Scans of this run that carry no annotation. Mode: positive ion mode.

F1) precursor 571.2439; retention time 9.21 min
296.131	999
278.121	365
298.147	148
350.143	142
263.151	140
322.149	133
145.060	126
389.289	62
441.850	58

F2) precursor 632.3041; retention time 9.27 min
373.151	999
259.107	264
231.112	255
328.126	137
444.188	113
345.155	104
330.129	56
113.150	48

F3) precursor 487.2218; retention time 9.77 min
212.110	999
156.047	685
266.121	348
238.126	168
180.138	132
86.096	103
177.033	81
215.140	74
231.043	70
325.160	64
133.028	62
137.817	59
120.967	58
146.007	52
119.949	52
125.973	49

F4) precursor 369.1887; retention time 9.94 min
369.188	999
175.039	384
207.065	271
207.101	174
147.043	117
120.921	54

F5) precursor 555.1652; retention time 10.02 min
299.091	999
555.164	977
295.096	771
268.073	267
269.080	247
523.135	226
388.094	220
387.087	188
415.117	184
121.028	128
373.069	117
419.114	101
403.118	93
316.746	63
163.203	51
215.204	51
260.149	50

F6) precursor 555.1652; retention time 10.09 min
299.091	999
555.164	993
295.096	630
268.073	342
388.094	292
269.080	237
523.139	172
387.087	147
419.113	132
415.117	108
373.072	87
389.103	79
267.065	77
121.028	69
389.230	61
501.807	55
403.122	53
210.144	53
329.339	47
477.090	46

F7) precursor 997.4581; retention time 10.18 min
539.245	999
477.246	224
437.214	67
481.206	45
539.151	40
395.203	35

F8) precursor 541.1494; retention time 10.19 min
295.096	999
269.080	721
398.115	503
383.091	265
255.065	113
415.118	94
523.138	83
405.096	39
121.028	33
479.254	32
388.093	30

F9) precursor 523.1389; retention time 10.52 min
398.114	999
269.080	669
383.091	378
523.138	190
255.065	186
388.094	32

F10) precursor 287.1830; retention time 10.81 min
287.182	999
121.028	106
255.119	47
207.253	39

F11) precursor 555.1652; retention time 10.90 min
295.096	999
269.081	740
255.065	492
398.115	403
299.055	227
281.081	188
383.091	178
283.060	133
415.117	104
121.028	92
419.075	41
537.151	35
417.096	32

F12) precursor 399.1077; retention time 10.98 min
269.080	999
319.027	126
289.019	35
318.020	34

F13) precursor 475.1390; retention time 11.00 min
219.065	999
121.028	140
457.130	90
339.087	81

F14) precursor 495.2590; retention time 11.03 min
309.078	999
191.188	812
377.193	779
132.925	700
182.002	611
272.851	609

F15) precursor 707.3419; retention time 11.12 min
277.216	999
295.227	617
249.221	256
259.206	149
398.236	144
241.196	92
352.230	86
231.210	78
181.122	75
179.142	63
309.190	62
107.085	56
231.045	52
399.224	52
161.132	51
139.112	50
353.212	47
545.317	45
130.049	45
418.241	43
580.190	40
330.008	40
160.999	38
193.157	36

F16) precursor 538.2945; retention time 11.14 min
494.305	999
476.294	890
143.027	683
201.092	391
168.058	258
461.271	252
118.086	240
202.100	139
169.066	91
275.200	70
184.089	46
119.085	45
121.100	44
133.100	38
95.085	37
183.082	35
107.085	33
147.116	32
494.389	31
102.091	31

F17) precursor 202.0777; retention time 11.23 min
143.025	999
173.515	177
173.496	54
202.076	33

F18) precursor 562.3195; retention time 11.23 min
562.319	999
526.298	177
544.309	135
500.318	40
508.287	29
237.082	18
288.106	12
250.088	11
482.307	11
516.315	9
484.023	9
236.075	9
268.102	8
81.011	8
253.111	8

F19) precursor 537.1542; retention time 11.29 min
398.115	999
269.080	973
383.091	519
417.096	114

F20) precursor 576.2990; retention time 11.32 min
576.298	999
558.288	263
540.278	121
514.297	89
145.086	31
237.081	31
446.197	31
512.284	26
231.049	23
309.968	23
291.097	22
137.141	21
95.912	20

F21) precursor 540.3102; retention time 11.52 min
496.320	999
478.310	723
143.027	477
201.092	226
118.086	209
463.286	198
168.059	184
277.216	145
202.100	96
249.221	58
496.401	57
169.067	45
437.243	44
295.226	42
307.779	41
102.091	41
340.354	37

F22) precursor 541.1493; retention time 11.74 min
281.081	999
255.065	663
269.081	472
383.092	413
384.100	374
121.028	215
523.126	126
295.060	112
401.102	87
403.082	61
421.091	61
405.096	35

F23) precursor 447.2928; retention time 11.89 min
447.292	999
215.114	33
164.927	26
422.731	26
149.966	25
103.896	24

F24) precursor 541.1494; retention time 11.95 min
255.065	999
121.028	935
295.096	824
155.010	111
299.258	102
415.118	64
421.133	57
179.848	47
269.081	40
98.984	39
161.003	35
117.983	34

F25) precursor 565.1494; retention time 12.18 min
325.107	999
121.028	80
445.130	53
325.150	48
250.047	42
556.804	40
96.926	34
205.099	33

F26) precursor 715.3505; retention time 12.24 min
715.351	999
553.299	368
553.388	59
624.436	39
150.120	31

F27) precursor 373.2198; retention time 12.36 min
373.220	999
313.199	122
162.039	44
118.157	42
331.195	37
238.739	35

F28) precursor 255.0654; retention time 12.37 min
255.065	999
173.501	262
173.519	122
223.804	56
164.502	53

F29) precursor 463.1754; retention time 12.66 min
463.175	999
417.169	215
445.164	202
98.984	89
293.081	78
292.074	77

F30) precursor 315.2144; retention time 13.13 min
315.214	999
187.075	132
255.120	48
91.118	38

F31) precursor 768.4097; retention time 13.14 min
585.336	999
603.346	634
567.325	330
482.308	304
500.320	231
231.043	150
466.315	141
657.357	140
484.325	118
177.033	105
425.304	104
397.310	103
407.293	90
585.429	80
639.353	69
241.280	57
380.207	57
266.152	51
145.092	50

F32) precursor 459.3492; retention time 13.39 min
241.169	999
241.142	70
193.154	42
212.200	42

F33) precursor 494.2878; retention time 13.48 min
322.274	999
304.263	220
251.181	59
250.180	47

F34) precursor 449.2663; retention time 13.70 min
337.023	999
393.086	361
260.993	262
155.010	156
137.000	114
83.049	70
282.816	61
315.972	60

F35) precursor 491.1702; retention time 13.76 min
491.171	999
307.060	124
473.159	94
367.017	43
396.895	42
333.968	37

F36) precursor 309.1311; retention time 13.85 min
309.131	999
179.107	205
249.772	56
149.990	46
86.995	39

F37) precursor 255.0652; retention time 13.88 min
255.065	999
173.500	261
173.518	228
93.197	44
88.367	44

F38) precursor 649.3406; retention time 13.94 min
649.340	999
487.288	406
138.161	31
118.065	31
112.930	30

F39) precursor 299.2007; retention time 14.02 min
282.279	999
145.101	421
299.202	105
284.177	57
253.045	38
131.085	37
112.079	34
88.032	34

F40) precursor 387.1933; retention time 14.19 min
175.015	999
331.131	388
275.068	221
231.078	150
227.047	86
83.049	71
101.059	45

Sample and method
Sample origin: Sorghum bicolor
Instrument: Orbitrap Fusion
Preparation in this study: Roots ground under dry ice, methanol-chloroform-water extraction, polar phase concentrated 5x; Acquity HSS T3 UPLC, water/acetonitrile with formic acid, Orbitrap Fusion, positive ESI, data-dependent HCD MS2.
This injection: material: root; strain: accession PI56; method: HSS T3 reversed-phase LC, positive ESI, Orbitrap Fusion
Study: Sorghum Root Metabolomics
Repository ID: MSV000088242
